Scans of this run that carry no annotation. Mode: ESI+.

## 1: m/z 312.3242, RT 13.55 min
- > 10 %: 102.132 114.122 115.061 116.106 119.058 124.086 130.061 130.995 136.092 140.972 145.099 176.047 208.188 225.128 229.052 242.152 254.153 309.917 310.302 312.322
- ≤ 10 %: 103.902 106.087 133.025 147.042 175.999 177.098 184.984 186.190 199.968 201.116 213.107 217.086 251.177 261.125 293.249 310.162

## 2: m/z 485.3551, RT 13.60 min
- > 10 %: 485.353
- ≤ 10 %: 123.116 146.914 149.125 161.132 162.105 168.092 183.197 184.879 184.904 199.004 208.957 215.154 217.077 219.170 222.959 248.976 311.812 314.144 322.310 327.216 339.037 345.239 383.172 393.210 432.894 435.653 441.940 442.070 446.246 448.828 454.226 467.331 482.167 483.286 483.421

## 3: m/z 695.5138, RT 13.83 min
- > 10 %: 692.791 693.134 695.515
- ≤ 10 %: 115.076 140.062 157.117 171.116 181.118 197.024 221.105 233.171 301.192 321.251 338.240 345.173 346.815 365.753 387.187 395.245 395.318 432.254 438.291 467.300 496.311 511.869 525.347 574.219 609.021 614.898 662.554 692.428 692.469 692.832 693.456 693.506 693.786

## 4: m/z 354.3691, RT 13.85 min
- > 10 %: 95.083 102.089 170.106 284.290 285.283 313.206 354.368
- ≤ 10 %: 103.085 105.072 111.076 116.105 119.084 123.116 143.042 143.087 144.138 155.082 159.158 171.113 172.121 175.138 195.168 200.198 219.173 224.085 224.237 230.133 237.979 284.187 284.338 307.242 311.189 311.244 315.192 334.278 337.283

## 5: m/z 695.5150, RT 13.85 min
- > 10 %: 306.272 693.507 695.514
- ≤ 10 %: 133.085 139.109 143.061 166.126 204.084 211.147 297.125 307.782 319.259 327.192 329.205 332.177 333.163 337.230 338.238 357.124 380.256 395.251 409.249 438.304 439.291 487.288 525.319 554.893 569.323 570.453 638.468 650.275 680.116 689.609 692.781 693.114 693.459

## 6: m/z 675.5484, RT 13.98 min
- > 10 %: 149.128 163.150 175.143 221.153 247.163 265.250 321.264 357.276 358.277
- ≤ 10 %: 105.068 111.081 121.099 123.120 124.139 142.938 145.100 151.080 159.120 195.135 201.155 202.167 203.100 207.145 212.154 215.174 229.194 244.207 247.238 261.180 275.199 281.241 283.261 427.140 493.309 554.392 599.405

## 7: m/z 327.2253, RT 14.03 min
- > 10 %: 256.887 325.209 327.225
- ≤ 10 %: 89.022 100.956 117.052 117.955 120.972 128.974 132.994 133.105 150.068 165.114 166.098 186.223 186.874 192.867 203.763 205.002 210.872 215.134 215.892 220.874 222.856 228.893 230.872 231.120 233.888 243.887 250.906 251.905 253.928 262.920 278.157 322.117 323.331

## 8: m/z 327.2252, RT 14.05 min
- > 10 %: 325.210 327.226
- ≤ 10 %: 71.906 121.099 124.082 135.969 163.978 170.978 182.971 186.078 186.218 186.819 189.155 202.879 209.149 210.882 215.884 216.892 220.864 225.158 228.886 230.148 230.868 233.895 234.889 238.878 243.879 245.031 245.881 248.030 253.906 256.881 263.887 294.188 324.884 325.325

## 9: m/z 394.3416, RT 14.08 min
- > 10 %: 134.095 394.342
- ≤ 10 %: 135.097 158.963 173.008 252.167 267.055 282.223 322.248 323.256 324.257

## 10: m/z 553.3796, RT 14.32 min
- > 10 %: 62.982 125.095 135.113 142.937 162.903 179.172 257.060 313.175 313.209 314.183 315.167 368.188 517.163 550.589 553.381
- ≤ 10 %: 111.111 116.071 156.953 192.036 195.164 219.201 226.935 255.057 263.189 278.143 351.135 382.148 402.729 402.960 413.284 416.309 440.181 445.258 504.365 551.350 551.656

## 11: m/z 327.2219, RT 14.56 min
- > 10 %: 158.966 192.866 199.227 215.883 220.867 222.848 228.891 233.893 251.915 254.912 256.876 258.871 261.888 263.901 325.209 325.237 327.222
- ≤ 10 %: 95.088 98.955 116.972 117.960 128.961 135.972 148.086 148.111 178.987 186.219 188.883 198.994 200.008 202.862 210.876 232.854 237.891 238.870 243.880

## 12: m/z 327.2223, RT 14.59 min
- > 10 %: 107.044 116.969 126.965 174.997 185.091 185.124 215.883 220.863 222.863 230.881 233.901 235.887 238.871 240.872 243.874 244.882 251.906 253.893 256.877 325.207 327.221
- ≤ 10 %: 114.123 115.962 129.067 164.117 174.854 184.983 186.215 194.875 207.126 211.997 233.056 247.021 261.884 271.230 271.922

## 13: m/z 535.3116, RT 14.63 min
- > 10 %: 186.055 191.083 215.800 253.201 282.110 318.776 336.796 338.796 355.805 381.783 399.200 426.792 487.212 535.313
- ≤ 10 %: 130.058 167.087 206.014 227.014 264.258 301.092 310.946 313.302 325.784 343.219 363.775 367.077 387.077 408.768 410.204 424.792 453.796 471.312 473.023 487.335 489.769 533.407

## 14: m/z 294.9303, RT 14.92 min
- > 10 %: 115.960 116.967 117.956 119.953 133.970 229.951 231.942 247.954
- ≤ 10 %: 56.088 65.960 107.064 113.069 117.110 117.920 118.961 121.945 124.031 125.058 131.072 146.997 151.979 158.956 165.126 179.066 183.102 187.962 201.118 201.942 211.943 213.936 239.945 255.133 256.248 265.193 265.993 278.126

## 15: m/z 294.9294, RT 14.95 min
- > 10 %: 115.960 117.955 119.954 133.968 229.947 247.950
- ≤ 10 %: 60.075 85.990 105.082 107.056 116.964 118.962 120.955 121.952 135.959 155.072 158.960 177.053 184.976 190.146 197.959 207.983 208.890 209.778 213.934 226.947 230.959 231.947 235.882 245.064 249.948 254.133 255.129 271.044 272.975 293.128

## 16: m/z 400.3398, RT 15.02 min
- > 10 %: 137.056 142.974 172.137 177.003 184.899 192.100 198.997 199.038 206.005 211.028 215.055 224.872 225.038 228.189 233.070 246.190 267.172 268.131 284.243 284.254 291.097 294.905 309.213 335.153 349.027 355.172 355.991 356.291 358.301 370.297 380.300 381.221 384.332 398.223 398.320 398.401

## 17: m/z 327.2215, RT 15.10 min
- > 10 %: 115.960 116.966 130.995 158.960 187.138 192.868 199.891 203.859 204.868 210.882 215.885 220.869 222.854 228.890 230.861 230.885 231.862 233.890 235.883 238.877 240.869 241.079 243.882 251.895 256.879 261.890 280.898 310.844 325.207 327.223
- ≤ 10 %: 100.953 116.992 119.085 193.104 202.865 210.918

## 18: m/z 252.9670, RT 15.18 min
- > 10 %: 66.897 115.961 117.957 119.955 129.064 135.969 167.076 229.955
- ≤ 10 %: 98.972 119.922 123.920 125.956 126.085 127.965 131.050 133.971 151.042 152.065 157.012 158.092 185.961 202.172 206.188 213.115 231.943 234.031 235.117 237.066 251.193

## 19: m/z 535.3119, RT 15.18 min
- > 10 %: 183.059 186.017 201.012 203.009 208.871 210.872 214.158 218.080 229.166 234.986 245.800 264.961 285.025 290.010 290.792 301.229 302.003 309.808 335.161 340.253 350.027 353.012 363.774 365.182 367.115 373.187 381.792 395.068 415.807 426.786 472.175 486.208 491.243 532.368 533.268 535.314

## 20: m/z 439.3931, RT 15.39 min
- > 10 %: 439.398
- ≤ 10 %: 95.057 111.090 139.056 146.069 159.990 172.109 175.002 179.033 187.022 189.000 190.893 193.025 197.058 240.254 242.280 245.085 248.109 255.058 268.158 270.259 280.061 302.132 311.252 321.130 325.122 325.208 327.221 337.283 338.152 351.186 369.236 373.235 397.262 411.366 423.005

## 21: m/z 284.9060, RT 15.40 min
- > 10 %: 76.093 115.961 117.072 134.987 170.872 172.088 176.859 179.067 192.871 192.906 194.864 206.877 208.885 210.881 211.878 212.878 215.885 216.883 217.876 220.865 222.862 228.889 229.885 230.864 232.846 233.895 234.889 235.889 238.876 240.873 242.162 245.889 246.889 248.894 251.914 283.215

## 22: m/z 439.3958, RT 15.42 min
- > 10 %: 95.062 327.219 373.218 439.393
- ≤ 10 %: 123.086 130.998 142.998 148.026 148.101 153.015 158.931 158.971 160.984 172.111 174.002 181.044 181.981 194.073 240.183 249.153 271.129 272.974 275.064 279.107 286.084 292.226 301.124 317.904 321.152 329.163 372.203 375.184 394.868 436.371 437.250 437.822

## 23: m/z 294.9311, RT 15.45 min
- > 10 %: 89.091 100.999 115.963 116.971 117.958 118.955 119.956 129.069 133.972 149.058 210.106 211.937 213.949 229.955 241.053 247.958
- ≤ 10 %: 97.956 118.964 121.955 125.954 135.967 137.968 141.973 162.013 167.954 195.963 196.083 215.129 216.007 228.184 231.953 232.996 249.965 257.196 265.156 270.036

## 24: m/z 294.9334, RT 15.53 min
- > 10 %: 97.948 115.961 117.957 118.962 119.952 126.964 158.964 185.964 211.942 247.959
- ≤ 10 %: 99.949 104.898 114.089 116.969 122.063 124.083 129.976 133.975 135.966 136.987 149.090 160.957 167.951 187.947 195.964 197.062 213.938 229.956 230.952 231.952 233.949 234.214 249.964 265.075 293.096 293.212

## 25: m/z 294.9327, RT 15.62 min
- > 10 %: 115.961 117.957 119.951 211.945 213.936 229.953
- ≤ 10 %: 59.887 98.960 116.972 118.957 119.086 125.114 127.997 133.970 135.968 144.978 145.057 158.015 158.965 160.962 172.984 176.967 182.988 185.958 195.955 207.081 212.951 215.875 230.955 236.083 247.199 247.963 248.976 252.115 265.117 268.152

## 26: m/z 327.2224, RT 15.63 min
- > 10 %: 115.963 117.964 132.958 189.003 192.869 202.848 202.867 215.886 217.879 219.940 220.868 228.890 230.861 233.894 235.892 238.873 240.867 243.880 246.886 325.204 327.224
- ≤ 10 %: 176.227 194.866 195.866 200.934 203.885 204.864 209.125 219.872 222.862 240.924 245.044 245.870 261.888 280.168 296.171

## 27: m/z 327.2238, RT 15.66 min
- > 10 %: 115.961 117.958 118.969 126.969 144.976 150.952 163.106 184.204 188.002 193.089 210.877 212.881 215.885 215.917 220.867 233.895 235.888 238.875 240.871 243.877 245.873 251.945 252.905 261.898 262.894 286.250 325.172 325.211 327.224
- ≤ 10 %: 116.972 172.104 174.985 202.851 231.049 242.861 309.202

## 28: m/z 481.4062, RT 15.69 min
- > 10 %: 343.218 435.255 436.260 437.260 481.410
- ≤ 10 %: 117.859 121.057 164.087 177.094 181.125 188.996 193.070 193.134 201.019 217.187 255.075 275.213 283.087 286.216 287.219 321.082 321.153 340.321 347.050 359.031 408.144 418.014 430.200 431.070 433.225 438.239 440.410 462.424 463.194 465.215 479.315

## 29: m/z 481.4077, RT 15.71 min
- > 10 %: 275.205 436.245 437.245 481.413
- ≤ 10 %: 50.963 131.172 138.074 142.977 147.138 162.109 168.099 171.079 181.047 183.777 187.142 207.156 211.036 214.967 217.088 243.939 249.123 310.122 315.179 321.164 321.204 343.224 345.242 352.989 369.300 385.030 414.158 424.079 433.242 435.239 439.360 475.389

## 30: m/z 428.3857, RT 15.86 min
- > 10 %: 158.960 203.020 204.991 242.836 243.067 295.165 313.056 325.164 335.147 337.115 346.130 405.156 417.110 426.280 428.382
- ≤ 10 %: 90.978 120.964 165.085 167.029 170.999 172.993 173.016 180.014 187.002 192.792 214.245 217.045 257.102 259.073 263.078 287.238 293.116 293.209 341.233 387.226 413.367

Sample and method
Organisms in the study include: Homo sapiens, Rattus norvegicus
Mass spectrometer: maXis
Preparation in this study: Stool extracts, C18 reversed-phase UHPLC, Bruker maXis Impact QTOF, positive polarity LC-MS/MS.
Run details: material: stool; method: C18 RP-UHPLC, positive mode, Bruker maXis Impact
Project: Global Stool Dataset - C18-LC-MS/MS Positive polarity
